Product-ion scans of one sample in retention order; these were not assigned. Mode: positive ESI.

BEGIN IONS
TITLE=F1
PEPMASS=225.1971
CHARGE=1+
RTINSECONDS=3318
225.196 100
100.113 27
57.071 21
71.086 18
101.950 7
END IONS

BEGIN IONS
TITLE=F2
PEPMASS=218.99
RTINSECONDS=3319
172.953 100
190.963 60
154.942 22
END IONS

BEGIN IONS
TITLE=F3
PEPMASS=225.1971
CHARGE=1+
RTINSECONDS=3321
225.196 100
100.113 26
57.071 21
85.102 16
101.950 9
71.087 7
END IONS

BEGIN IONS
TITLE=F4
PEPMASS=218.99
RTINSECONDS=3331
172.953 100
190.963 60
154.942 22
136.931 5
195.969 4
95.050 3
72.060 3
54.997 3
END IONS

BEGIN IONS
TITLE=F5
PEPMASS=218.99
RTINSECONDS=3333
172.952 100
190.963 57
154.942 19
136.931 4
63.018 3
195.968 3
84.019 3
54.927 2
END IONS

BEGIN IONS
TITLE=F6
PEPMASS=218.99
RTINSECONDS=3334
172.953 100
190.963 66
154.942 29
141.001 9
136.931 6
95.050 5
208.043 4
148.867 3
114.090 3
60.071 3
END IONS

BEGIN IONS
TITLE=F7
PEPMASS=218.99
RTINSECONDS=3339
172.953 100
190.963 63
154.941 27
195.968 5
136.932 4
56.938 4
87.901 3
122.070 3
END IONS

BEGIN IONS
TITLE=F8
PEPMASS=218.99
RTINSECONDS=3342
172.952 100
190.963 66
154.942 17
180.217 3
128.018 3
END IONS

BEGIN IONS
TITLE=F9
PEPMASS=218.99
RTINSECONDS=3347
172.952 100
190.963 62
154.943 22
141.001 7
177.955 4
93.094 3
85.001 3
61.895 3
END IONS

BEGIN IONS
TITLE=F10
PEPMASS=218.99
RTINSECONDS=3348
172.952 100
190.963 53
154.942 16
195.968 4
85.029 3
END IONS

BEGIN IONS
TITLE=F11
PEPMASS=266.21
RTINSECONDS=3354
248.201 100
192.138 38
266.212 11
126.906 5
END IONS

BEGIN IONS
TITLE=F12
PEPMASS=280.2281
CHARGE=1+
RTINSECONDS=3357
262.217 100
280.227 97
210.923 12
136.076 9
233.923 5
215.912 5
192.911 3
124.090 3
232.217 3
63.043 2
END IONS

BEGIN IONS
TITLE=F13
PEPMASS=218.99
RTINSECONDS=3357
172.952 100
190.963 69
154.942 15
141.001 6
136.931 6
54.027 3
END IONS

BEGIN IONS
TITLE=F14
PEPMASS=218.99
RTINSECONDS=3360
172.953 100
190.963 66
154.942 26
195.968 5
95.050 4
76.963 3
192.927 3
136.931 3
END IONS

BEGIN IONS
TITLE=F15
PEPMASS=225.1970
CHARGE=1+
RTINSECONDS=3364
225.196 100
100.113 39
57.071 20
71.086 9
160.987 9
END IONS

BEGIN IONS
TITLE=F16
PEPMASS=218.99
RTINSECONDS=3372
172.952 100
190.963 71
154.942 23
141.002 4
95.050 4
98.070 3
55.966 3
50.032 2
END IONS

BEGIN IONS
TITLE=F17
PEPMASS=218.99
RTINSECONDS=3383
172.952 100
190.963 58
154.942 18
61.943 3
END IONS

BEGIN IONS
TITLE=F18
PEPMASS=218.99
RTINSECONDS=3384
172.953 100
190.963 71
154.941 24
136.932 5
195.967 5
176.079 4
202.847 3
85.942 3
END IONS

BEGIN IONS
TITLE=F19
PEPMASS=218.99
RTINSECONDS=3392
172.953 100
190.963 67
154.942 13
195.968 5
201.774 4
71.071 3
90.983 3
94.952 3
END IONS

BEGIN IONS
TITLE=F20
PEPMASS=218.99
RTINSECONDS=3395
172.953 100
190.963 70
154.942 21
141.001 5
201.056 4
127.897 4
204.835 4
80.993 3
85.097 3
END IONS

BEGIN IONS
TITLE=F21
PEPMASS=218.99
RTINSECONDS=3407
172.953 100
190.963 62
154.942 19
95.050 6
103.945 4
91.981 3
61.994 3
END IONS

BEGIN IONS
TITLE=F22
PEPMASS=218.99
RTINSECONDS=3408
172.952 100
190.963 65
154.942 25
136.931 7
184.980 5
150.132 4
150.160 4
END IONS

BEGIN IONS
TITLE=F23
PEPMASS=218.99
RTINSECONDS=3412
172.952 100
190.964 75
154.942 18
211.797 3
204.769 3
205.264 3
64.960 3
141.176 3
END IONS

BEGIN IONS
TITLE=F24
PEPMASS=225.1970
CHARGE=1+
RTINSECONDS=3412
225.196 100
100.113 32
57.071 22
160.988 6
71.087 6
END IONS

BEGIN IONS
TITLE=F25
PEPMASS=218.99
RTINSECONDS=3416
172.952 100
190.963 58
154.942 19
195.968 5
95.050 4
86.933 3
END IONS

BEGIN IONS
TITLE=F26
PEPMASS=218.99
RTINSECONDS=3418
172.952 100
190.963 61
154.942 17
95.049 4
207.954 3
177.970 3
62.904 3
61.959 2
END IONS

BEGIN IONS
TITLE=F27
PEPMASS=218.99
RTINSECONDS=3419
172.952 100
190.963 73
154.942 26
71.953 4
127.891 4
141.002 4
95.050 3
END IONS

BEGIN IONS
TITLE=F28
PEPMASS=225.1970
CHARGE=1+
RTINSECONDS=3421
225.197 100
100.113 29
57.071 19
119.961 9
50.997 4
END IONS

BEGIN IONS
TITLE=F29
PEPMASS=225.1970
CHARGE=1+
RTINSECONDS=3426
225.196 100
100.113 26
57.071 20
101.950 7
85.102 6
71.086 5
143.117 5
END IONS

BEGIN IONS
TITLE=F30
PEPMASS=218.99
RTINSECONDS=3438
172.952 100
190.963 66
154.942 20
195.968 4
136.931 4
177.103 4
177.853 3
83.042 3
64.038 3
END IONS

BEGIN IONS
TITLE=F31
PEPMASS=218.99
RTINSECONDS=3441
172.952 100
190.963 69
154.942 17
156.987 4
END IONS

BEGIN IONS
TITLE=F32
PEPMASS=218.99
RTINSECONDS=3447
172.952 100
190.964 54
154.942 17
136.931 5
204.173 4
79.045 3
END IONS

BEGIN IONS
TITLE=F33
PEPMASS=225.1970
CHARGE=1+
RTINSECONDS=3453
225.196 100
100.113 30
57.071 25
71.087 13
160.988 12
137.971 8
85.102 8
END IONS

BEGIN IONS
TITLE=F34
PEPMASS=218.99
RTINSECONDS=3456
172.953 100
190.963 53
154.942 18
136.931 4
END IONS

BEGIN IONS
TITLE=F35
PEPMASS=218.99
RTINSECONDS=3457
172.952 100
190.963 56
154.942 20
95.050 4
195.969 4
136.931 3
63.931 3
END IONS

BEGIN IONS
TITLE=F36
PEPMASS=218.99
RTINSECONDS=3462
172.952 100
190.963 68
154.942 23
141.000 5
136.931 5
95.050 4
216.826 4
78.891 3
END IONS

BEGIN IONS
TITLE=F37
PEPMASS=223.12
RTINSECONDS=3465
223.123 100
149.024 23
91.732 12
127.861 6
73.285 5
61.764 5
72.571 5
64.764 5
79.812 5
END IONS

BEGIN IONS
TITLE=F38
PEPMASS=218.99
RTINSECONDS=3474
172.952 100
190.963 61
154.942 15
195.968 4
198.838 3
60.934 3
END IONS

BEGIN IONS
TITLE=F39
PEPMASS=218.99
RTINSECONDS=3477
172.953 100
190.963 60
154.941 26
195.968 6
136.932 4
106.069 3
65.959 3
190.986 3
END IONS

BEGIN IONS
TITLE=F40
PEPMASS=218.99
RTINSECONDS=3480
172.952 100
190.963 59
154.942 16
195.968 4
141.000 4
136.931 3
78.875 3
END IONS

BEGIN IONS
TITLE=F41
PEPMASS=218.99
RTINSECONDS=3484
172.953 100
190.963 50
154.942 19
118.119 4
122.106 3
END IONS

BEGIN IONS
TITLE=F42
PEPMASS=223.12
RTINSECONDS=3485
223.124 100
149.024 31
199.996 9
161.157 7
74.008 6
79.068 6
57.966 6
END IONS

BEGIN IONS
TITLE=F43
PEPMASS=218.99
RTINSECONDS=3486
172.953 100
190.963 69
154.942 25
195.969 8
153.835 4
186.773 4
59.038 3
END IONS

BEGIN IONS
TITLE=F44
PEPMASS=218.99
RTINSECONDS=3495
172.952 100
190.963 61
154.941 26
136.932 4
73.950 3
END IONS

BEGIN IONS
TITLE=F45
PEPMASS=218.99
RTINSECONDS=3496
172.953 100
190.963 66
154.942 17
141.001 4
109.037 3
90.997 3
END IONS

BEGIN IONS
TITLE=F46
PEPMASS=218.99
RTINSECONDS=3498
172.952 100
190.963 69
154.942 22
195.968 7
141.000 5
71.904 4
213.160 4
158.064 3
END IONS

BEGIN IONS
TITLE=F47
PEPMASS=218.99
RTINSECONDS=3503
172.953 100
190.963 62
154.942 23
172.092 4
END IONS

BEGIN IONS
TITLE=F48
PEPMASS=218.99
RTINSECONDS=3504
172.953 100
190.963 63
154.942 24
195.968 7
60.075 4
83.078 4
120.061 4
68.986 4
END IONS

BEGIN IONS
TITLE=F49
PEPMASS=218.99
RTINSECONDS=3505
172.953 100
190.963 58
154.942 25
136.932 5
213.978 4
141.002 4
147.083 3
70.021 3
END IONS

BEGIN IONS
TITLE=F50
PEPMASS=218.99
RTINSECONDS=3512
172.952 100
190.963 81
154.943 25
85.096 4
108.849 4
END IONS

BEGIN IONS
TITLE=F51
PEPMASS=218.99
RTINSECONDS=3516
172.953 100
190.963 54
154.942 18
136.932 6
141.001 5
118.106 4
195.969 4
90.945 3
69.017 3
END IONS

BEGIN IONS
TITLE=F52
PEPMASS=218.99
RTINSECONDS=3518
172.952 100
190.963 86
154.942 18
141.000 6
151.866 5
95.049 5
END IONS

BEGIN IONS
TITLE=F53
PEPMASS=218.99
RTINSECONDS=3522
172.952 100
190.963 63
154.942 23
195.970 4
188.138 4
140.126 4
END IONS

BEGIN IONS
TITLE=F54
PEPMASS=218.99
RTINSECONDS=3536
172.952 100
190.963 60
154.942 24
195.969 6
77.999 4
71.094 3
END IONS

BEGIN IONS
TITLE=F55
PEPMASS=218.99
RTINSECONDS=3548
172.952 100
190.963 57
154.942 15
195.969 5
87.869 4
72.023 3
END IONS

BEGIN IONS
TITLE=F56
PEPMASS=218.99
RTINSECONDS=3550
172.952 100
190.963 73
154.942 17
136.932 4
96.073 3
END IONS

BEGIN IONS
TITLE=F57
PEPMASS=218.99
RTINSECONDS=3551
172.953 100
190.963 77
154.942 21
136.932 5
134.912 4
54.913 3
END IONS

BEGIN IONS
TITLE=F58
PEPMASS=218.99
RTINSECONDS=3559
172.953 100
190.963 55
154.942 18
195.968 5
136.931 4
173.149 4
END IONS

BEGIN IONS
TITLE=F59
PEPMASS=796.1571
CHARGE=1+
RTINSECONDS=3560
122.027 100
555.089 28
573.102 26
545.109 15
164.038 14
509.090 14
615.111 12
513.080 12
130.050 11
76.022 9
525.117 9
527.098 9
467.074 8
628.175 7
END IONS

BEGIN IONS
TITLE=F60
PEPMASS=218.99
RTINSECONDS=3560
172.952 100
190.963 62
154.942 18
102.982 4
51.929 3
END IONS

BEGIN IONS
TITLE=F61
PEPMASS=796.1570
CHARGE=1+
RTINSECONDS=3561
122.028 100
545.105 25
164.038 23
555.094 23
615.117 21
573.101 14
509.086 11
118.033 8
130.050 8
171.207 7
525.113 6
107.025 6
93.099 5
END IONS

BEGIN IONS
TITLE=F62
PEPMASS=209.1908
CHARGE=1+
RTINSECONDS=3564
209.190 100
153.127 47
125.096 27
135.117 24
95.086 21
84.960 10
83.086 10
107.086 8
85.066 7
85.102 7
109.101 6
143.997 5
107.137 5
162.048 5
END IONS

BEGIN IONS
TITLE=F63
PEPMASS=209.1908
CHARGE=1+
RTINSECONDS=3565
209.190 100
153.127 53
135.117 33
125.097 30
95.086 24
83.086 10
85.102 9
151.149 8
57.071 8
84.961 7
81.070 6
120.981 5
167.103 4
END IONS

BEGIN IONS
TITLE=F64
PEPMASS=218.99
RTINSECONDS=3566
172.952 100
190.963 58
154.942 24
195.968 5
166.164 4
170.209 4
106.898 4
212.171 3
56.958 3
END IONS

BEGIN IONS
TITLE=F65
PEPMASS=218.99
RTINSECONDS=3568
172.953 100
190.963 58
154.942 30
136.932 5
74.069 4
81.071 3
END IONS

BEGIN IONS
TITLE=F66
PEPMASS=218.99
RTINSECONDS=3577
172.953 100
190.963 57
154.942 21
141.001 7
195.968 6
171.184 4
54.014 3
END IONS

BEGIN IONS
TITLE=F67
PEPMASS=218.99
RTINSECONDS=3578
172.953 100
190.963 76
154.942 27
177.974 5
105.887 3
50.018 3
64.944 3
END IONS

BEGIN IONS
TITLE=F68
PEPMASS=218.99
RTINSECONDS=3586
172.952 100
190.963 57
154.942 22
63.984 3
END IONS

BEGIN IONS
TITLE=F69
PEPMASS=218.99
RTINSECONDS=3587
172.952 100
190.963 62
154.942 19
141.001 5
95.050 3
70.949 3
147.151 3
END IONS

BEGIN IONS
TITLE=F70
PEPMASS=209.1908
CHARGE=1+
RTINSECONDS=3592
209.190 100
153.127 46
125.096 38
95.086 28
135.117 21
85.102 15
57.071 10
83.087 9
107.086 8
109.102 8
59.050 6
84.961 4
149.134 4
69.071 4
END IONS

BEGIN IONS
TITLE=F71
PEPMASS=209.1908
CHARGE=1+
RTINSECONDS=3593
209.190 100
153.127 50
125.097 29
135.117 24
95.086 14
167.143 12
83.086 10
121.102 9
85.102 8
109.101 7
57.071 7
102.059 6
143.997 6
84.961 5
END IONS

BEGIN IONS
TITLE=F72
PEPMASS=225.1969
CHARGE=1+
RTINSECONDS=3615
225.196 100
57.071 25
100.113 24
71.087 7
137.971 7
160.988 7
END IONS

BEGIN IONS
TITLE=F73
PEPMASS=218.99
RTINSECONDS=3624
172.953 100
190.963 51
154.942 19
95.050 4
173.017 4
110.843 3
54.968 3
END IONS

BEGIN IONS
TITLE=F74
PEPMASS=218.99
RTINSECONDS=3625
172.952 100
190.963 55
154.942 20
195.969 4
115.044 3
73.940 3
END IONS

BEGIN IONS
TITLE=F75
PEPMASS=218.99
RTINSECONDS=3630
172.952 100
190.963 64
154.942 17
176.085 3
191.922 3
208.091 3
END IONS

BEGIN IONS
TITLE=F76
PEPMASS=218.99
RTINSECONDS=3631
172.952 100
190.963 67
154.942 19
195.968 4
71.073 3
64.034 3
END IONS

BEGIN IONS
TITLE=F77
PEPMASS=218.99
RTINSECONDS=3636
172.952 100
190.963 64
154.942 27
141.001 5
53.043 4
74.072 4
END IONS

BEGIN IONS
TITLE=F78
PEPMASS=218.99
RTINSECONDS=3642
172.952 100
190.963 68
154.942 17
195.968 5
95.050 4
136.932 4
141.001 4
151.028 4
END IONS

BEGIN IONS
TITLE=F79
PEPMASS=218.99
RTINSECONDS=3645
172.952 100
190.963 54
154.942 18
83.929 3
83.892 3
END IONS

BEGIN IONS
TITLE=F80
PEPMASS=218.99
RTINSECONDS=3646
172.952 100
190.963 85
154.942 21
195.969 6
74.007 4
63.895 3
52.936 3
END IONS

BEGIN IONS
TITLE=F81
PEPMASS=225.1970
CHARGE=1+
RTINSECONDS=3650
225.197 100
100.113 43
57.071 14
71.087 11
85.102 6
END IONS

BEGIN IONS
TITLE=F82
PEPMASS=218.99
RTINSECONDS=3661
172.952 100
190.963 67
154.942 21
195.968 5
136.931 5
95.050 4
101.851 4
66.947 4
93.003 3
END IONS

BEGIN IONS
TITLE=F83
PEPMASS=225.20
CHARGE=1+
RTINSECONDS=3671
225.196 100
100.113 36
57.071 23
71.087 11
178.998 9
END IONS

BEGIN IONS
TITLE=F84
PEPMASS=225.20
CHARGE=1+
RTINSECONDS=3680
225.197 100
100.113 22
57.071 10
71.086 10
160.987 7
END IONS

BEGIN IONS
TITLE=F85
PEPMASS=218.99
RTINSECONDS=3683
172.952 100
190.963 69
154.942 24
136.932 5
95.050 5
118.141 4
143.829 4
146.177 4
66.900 3
END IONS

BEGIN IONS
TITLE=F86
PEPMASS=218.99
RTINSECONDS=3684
172.952 100
190.963 63
154.942 15
123.024 3
67.940 3
57.038 3
END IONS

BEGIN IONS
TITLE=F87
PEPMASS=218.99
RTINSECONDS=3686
172.952 100
190.963 68
154.942 20
95.050 5
180.992 4
160.960 4
136.932 4
213.947 4
213.012 4
62.901 4
121.093 3
161.010 3
END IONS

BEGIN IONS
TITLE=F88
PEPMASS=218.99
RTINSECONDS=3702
172.952 100
190.963 61
154.942 15
96.977 3
87.946 3
147.993 3
89.998 3
59.903 3
END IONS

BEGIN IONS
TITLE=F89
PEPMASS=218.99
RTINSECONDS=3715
172.952 100
190.963 62
154.943 21
100.044 4
67.055 3
122.132 3
98.027 3
58.041 3
END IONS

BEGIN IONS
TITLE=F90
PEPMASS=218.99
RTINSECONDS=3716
172.953 100
190.963 59
154.941 26
195.968 5
141.000 4
89.888 3
75.082 3
END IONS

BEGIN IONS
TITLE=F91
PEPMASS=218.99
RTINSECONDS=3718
172.953 100
190.963 64
154.942 22
139.113 4
117.112 3
117.120 3
118.046 3
59.005 3
END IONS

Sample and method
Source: Streptomyces coelicolor
MS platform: Diones UltiMate 3000
Preparation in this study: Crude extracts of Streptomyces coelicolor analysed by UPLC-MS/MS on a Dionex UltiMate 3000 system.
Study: Streptomyces data August 2019
Keywords: Streptomyces
MassIVE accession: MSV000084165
